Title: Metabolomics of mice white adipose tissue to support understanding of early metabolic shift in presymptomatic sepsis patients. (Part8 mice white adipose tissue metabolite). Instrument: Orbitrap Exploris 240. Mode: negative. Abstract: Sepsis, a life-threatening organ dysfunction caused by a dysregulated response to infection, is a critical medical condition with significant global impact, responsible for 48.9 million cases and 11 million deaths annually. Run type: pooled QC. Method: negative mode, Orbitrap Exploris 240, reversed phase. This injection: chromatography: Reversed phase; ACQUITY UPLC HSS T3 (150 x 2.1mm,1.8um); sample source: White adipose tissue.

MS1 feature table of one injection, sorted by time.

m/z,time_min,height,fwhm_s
778.712,13.76,3.2e4,7
228.897,13.76,3.2e4,7
343.893,13.77,4.0e4,35
193.839,13.77,3.7e4,28
276.896,13.77,3.6e4,16
209.919,13.77,3.5e4,6
208.977,13.77,3.2e4,13
790.696,13.77,3.1e4,13
102.934,13.78,7.5e4,5
507.876,13.78,4.4e4,32
535.807,13.78,3.4e4,45
522.777,13.78,3.1e4,5
187.873,13.78,3.1e4,11
155.897,13.79,4.4e4,84
261.881,13.80,3.2e4,21
130.984,13.80,3.2e4,13
263.866,13.81,4.3e4,13
617.767,13.81,3.8e4,9
673.742,13.81,3.7e4,46
644.850,13.81,3.6e4,9
223.901,13.83,1.1e5,5
380.922,13.83,4.3e4,109
218.952,13.83,3.5e4,43
214.880,13.84,4.4e4,12
394.817,13.84,4.0e4,5
417.849,13.84,3.6e4,8
321.889,13.84,3.5e4,8
178.904,13.84,3.5e4,12
221.842,13.84,3.1e4,7
519.778,13.85,3.6e4,25
191.946,13.85,3.4e4,14
517.779,13.86,4.0e4,14
251.938,13.86,3.8e4,24
324.908,13.86,3.6e4,26
102.933,13.87,7.3e4,5
340.203,13.87,3.3e4,16
302.874,13.87,3.1e4,5
474.192,13.88,4.5e4,59
756.740,13.88,3.9e4,7
123.911,13.88,3.5e4,7
202.929,13.88,3.1e4,11
173.876,13.88,3.1e4,10
147.942,13.89,4.4e4,16
165.844,13.89,4.1e4,34
690.750,13.89,4.0e4,6
579.810,13.89,3.7e4,12
216.870,13.89,3.6e4,53
212.921,13.90,4.8e4,29
407.879,13.90,3.8e4,30
358.841,13.90,3.8e4,9
166.994,13.90,3.7e4,65
594.838,13.90,3.7e4,16
608.736,13.90,3.2e4,5
468.817,13.92,3.3e4,7
256.921,13.92,3.3e4,24
223.901,13.94,1.3e5,16
248.922,13.94,3.4e4,8
204.018,13.95,4.6e4,25
262.888,13.95,3.6e4,34
257.920,13.95,3.2e4,13
320.834,13.95,3.2e4,18
530.792,13.96,3.9e4,6
308.864,13.96,3.6e4,22
302.874,13.96,3.5e4,15
417.850,13.96,3.2e4,10
209.919,13.97,5.2e4,8
582.881,13.97,3.6e4,18
204.897,13.98,4.2e4,7
101.981,13.98,3.7e4,72
285.853,13.99,4.0e4,31
141.936,13.99,3.7e4,24
507.876,13.99,3.6e4,17
464.803,14.00,4.5e4,84
463.890,14.00,3.6e4,7
102.934,14.01,9.6e4,7
355.850,14.01,3.3e4,33
744.784,14.01,3.2e4,9
312.837,14.02,6.2e4,4
385.163,14.02,3.6e4,7
114.949,14.02,3.4e4,11
171.947,14.02,3.3e4,10
276.896,14.02,3.3e4,12
511.828,14.03,5.3e4,51
790.695,14.03,3.3e4,4
173.876,14.03,3.2e4,18
274.960,14.05,4.7e4,62
550.799,14.05,3.7e4,40
104.929,14.05,3.6e4,19
218.869,14.05,3.1e4,6
172.894,14.06,4.5e4,57
159.887,14.06,4.4e4,53
556.720,14.06,3.5e4,14
398.887,14.06,3.4e4,10
319.890,14.06,3.4e4,36
248.922,14.08,3.2e4,7
181.907,14.08,3.1e4,8
403.849,14.09,3.3e4,18
748.724,14.09,3.2e4,3
778.711,14.09,3.0e4,9
166.994,14.10,4.0e4,22
191.946,14.10,4.0e4,9
259.872,14.10,3.9e4,8
365.884,14.10,3.3e4,18
390.873,14.11,4.6e4,89
131.944,14.11,3.5e4,18
641.777,14.11,3.2e4,11
89.941,14.12,3.7e4,28
624.707,14.12,3.6e4,5
426.829,14.12,3.6e4,22
102.933,14.13,7.4e4,3
193.839,14.13,4.1e4,19
266.897,14.13,4.1e4,34
157.863,14.13,3.4e4,27
582.881,14.13,3.2e4,19
238.858,14.14,3.5e4,27
214.880,14.14,3.0e4,10
450.842,14.15,3.2e4,21
212.921,14.17,6.2e4,20
193.997,14.17,3.4e4,20
250.884,14.18,5.5e4,10
101.981,14.18,3.9e4,16
134.875,14.18,3.2e4,14
134.988,14.18,3.0e4,7
223.901,14.19,1.1e5,13
102.933,14.19,6.9e4,5
147.947,14.19,5.1e4,26
114.949,14.19,3.3e4,10
241.914,14.20,5.8e4,7
544.818,14.20,3.9e4,82
176.949,14.20,3.8e4,4
142.929,14.20,3.6e4,10
330.899,14.20,3.4e4,23
75.009,14.20,3.4e4,9
557.870,14.20,3.4e4,4
231.871,14.20,3.4e4,16
136.906,14.20,3.2e4,9
130.940,14.20,3.1e4,5
480.811,14.21,4.5e4,184
246.908,14.21,3.6e4,32
271.874,14.21,3.4e4,26
218.952,14.22,3.3e4,16
748.724,14.23,3.8e4,7
261.881,14.23,3.6e4,8
678.796,14.23,3.4e4,16
244.884,14.23,3.1e4,21
318.798,14.24,4.0e4,59
263.866,14.24,3.8e4,13
541.824,14.24,3.4e4,14
417.849,14.25,3.6e4,14
132.923,14.25,3.2e4,15
624.707,14.25,3.1e4,3
200.859,14.27,1.2e5,6
312.836,14.27,7.7e4,5
201.867,14.27,7.3e4,6
158.939,14.27,5.5e4,18
202.929,14.27,4.6e4,7
186.853,14.27,3.9e4,6
187.098,14.27,3.5e4,14
426.103,14.27,3.1e4,5
117.000,14.27,3.0e4,10
394.817,14.28,3.6e4,5
446.832,14.28,3.3e4,6
178.904,14.29,3.1e4,8
346.863,14.30,4.5e4,44
236.920,14.30,3.3e4,21
102.934,14.31,7.7e4,14
308.864,14.31,3.9e4,12
176.949,14.31,3.8e4,7
518.831,14.32,4.7e4,63
464.803,14.32,4.3e4,7
463.890,14.32,3.8e4,14
641.776,14.32,3.4e4,7
260.902,14.32,3.3e4,41
256.920,14.33,4.2e4,15
357.922,14.33,4.0e4,44
419.240,14.33,3.9e4,9
324.908,14.33,3.9e4,6
134.875,14.33,3.3e4,5
159.878,14.33,3.1e4,5
266.896,14.33,3.1e4,3
304.914,14.35,5.7e4,14
223.901,14.36,1.2e5,14
505.157,14.36,4.7e4,12
478.777,14.36,4.6e4,11
445.239,14.37,7.6e4,14
515.823,14.39,5.3e4,77
384.874,14.39,3.8e4,6
499.155,14.39,3.6e4,9
141.936,14.39,3.6e4,13
340.203,14.39,3.4e4,24
365.884,14.39,3.3e4,9
418.846,14.39,3.3e4,5
162.933,14.39,3.1e4,5
251.938,14.40,4.6e4,33
535.807,14.40,4.1e4,11
410.198,14.40,3.4e4,7
690.749,14.40,3.3e4,6
633.167,14.41,6.7e4,9
575.125,14.41,6.1e4,11
343.893,14.41,3.9e4,7
327.906,14.41,3.6e4,71
460.213,14.42,1.5e5,13
450.184,14.42,1.3e5,13
470.198,14.42,9.2e4,11
456.132,14.42,9.1e4,14
487.170,14.42,6.7e4,13
473.191,14.42,6.4e4,9
330.899,14.42,4.6e4,12
669.750,14.42,4.4e4,25
502.157,14.42,4.3e4,12
565.096,14.42,4.2e4,9
325.907,14.42,4.0e4,64
474.781,14.42,3.7e4,41
203.074,14.42,3.2e4,21
538.826,14.42,3.0e4,7
402.163,14.43,1.4e5,11
446.103,14.43,8.2e4,12
444.106,14.43,7.5e4,15
440.156,14.43,5.3e4,13
496.790,14.43,4.8e4,35
195.855,14.43,4.1e4,14
538.186,14.43,4.1e4,7
500.156,14.44,5.8e4,16
130.984,14.44,3.2e4,25
454.135,14.45,1.5e5,14
712.459,14.45,5.8e4,9
542.180,14.45,4.2e4,8
678.796,14.45,4.2e4,12
461.216,14.45,4.0e4,13
468.816,14.45,3.8e4,11
147.942,14.45,3.6e4,21
501.155,14.46,6.4e4,16
265.148,14.46,5.1e4,32
497.156,14.46,4.8e4,13
158.893,14.46,4.8e4,119
191.843,14.46,3.3e4,32
464.803,14.47,4.0e4,18
519.778,14.47,3.3e4,16
452.923,14.48,4.8e4,37
463.890,14.48,4.4e4,11
293.178,14.48,4.4e4,17
582.881,14.48,3.3e4,11
190.923,14.48,3.2e4,13
503.156,14.50,8.6e4,15
250.884,14.50,4.6e4,14
182.902,14.50,4.0e4,20
178.904,14.50,3.8e4,14
398.887,14.50,3.8e4,10
486.786,14.51,4.4e4,76
193.839,14.51,4.2e4,17
538.801,14.51,4.2e4,26
263.866,14.51,3.8e4,19
224.909,14.51,3.3e4,7
87.925,14.52,4.5e4,153
494.816,14.52,3.6e4,14
258.890,14.52,3.3e4,11
200.859,14.53,1.5e5,3
259.872,14.53,5.3e4,18
171.947,14.53,5.1e4,24
136.892,14.53,5.0e4,10
114.949,14.53,4.5e4,6
135.895,14.53,4.5e4,6
142.929,14.53,3.1e4,17
219.951,14.54,1.2e5,24
641.776,14.54,3.1e4,5
324.835,14.55,4.4e4,13
517.779,14.55,3.4e4,15
397.138,14.55,3.3e4,6
204.897,14.56,3.4e4,5
365.885,14.57,3.6e4,7
179.903,14.57,3.2e4,5
285.853,14.57,3.1e4,9
262.888,14.58,3.6e4,10
218.952,14.58,3.4e4,11
325.907,14.59,4.0e4,26
199.887,14.61,4.4e4,38
624.708,14.61,3.7e4,3
754.740,14.62,4.6e4,14
172.830,14.63,3.6e4,15
231.871,14.63,3.5e4,11
214.926,14.63,3.4e4,9
557.814,14.63,3.1e4,9
223.901,14.64,9.9e4,7
96.960,14.64,3.4e4,11
186.934,14.64,3.4e4,5
404.954,14.64,3.1e4,12
522.776,14.64,3.1e4,4
342.854,14.65,4.0e4,44
519.778,14.65,3.5e4,11
541.824,14.66,3.9e4,17
308.864,14.67,4.0e4,15
132.923,14.68,3.5e4,11
398.887,14.68,3.3e4,11
266.897,14.69,3.8e4,9
384.874,14.70,4.0e4,15
223.951,14.70,3.9e4,53
624.707,14.70,3.4e4,4
498.850,14.70,3.1e4,4
176.949,14.72,3.8e4,17
468.816,14.72,3.7e4,5
214.880,14.72,3.7e4,28
130.984,14.72,3.4e4,13
285.853,14.73,3.4e4,5
538.801,14.74,4.5e4,13
223.901,14.76,1.2e5,11
142.929,14.76,5.1e4,3
511.818,14.76,3.4e4,3
860.678,14.76,3.1e4,10
114.949,14.76,3.0e4,9
346.864,14.78,3.6e4,10
204.897,14.78,3.1e4,7
582.881,14.79,4.3e4,10
319.890,14.79,3.7e4,17
489.826,14.80,4.8e4,26
594.838,14.80,3.1e4,5
202.929,14.81,4.1e4,5
617.767,14.81,3.4e4,9
261.881,14.81,3.4e4,9
119.033,14.83,3.4e4,7
219.951,14.84,1.2e5,13
690.749,14.84,3.7e4,7
624.707,14.84,3.3e4,6
266.896,14.85,4.1e4,10
348.839,14.85,3.4e4,11
141.936,14.86,3.7e4,25
235.827,14.86,3.7e4,7
201.866,14.86,3.1e4,4
207.931,14.87,5.0e4,7
544.818,14.87,4.0e4,9
407.879,14.87,3.9e4,5
218.869,14.87,3.6e4,4
135.895,14.87,3.4e4,9
403.850,14.87,3.0e4,14
343.893,14.88,4.0e4,10
219.951,14.91,9.0e4,3
744.048,14.91,3.8e4,4
385.163,14.91,3.3e4,15
468.817,14.92,3.1e4,9
754.076,14.94,4.5e4,7
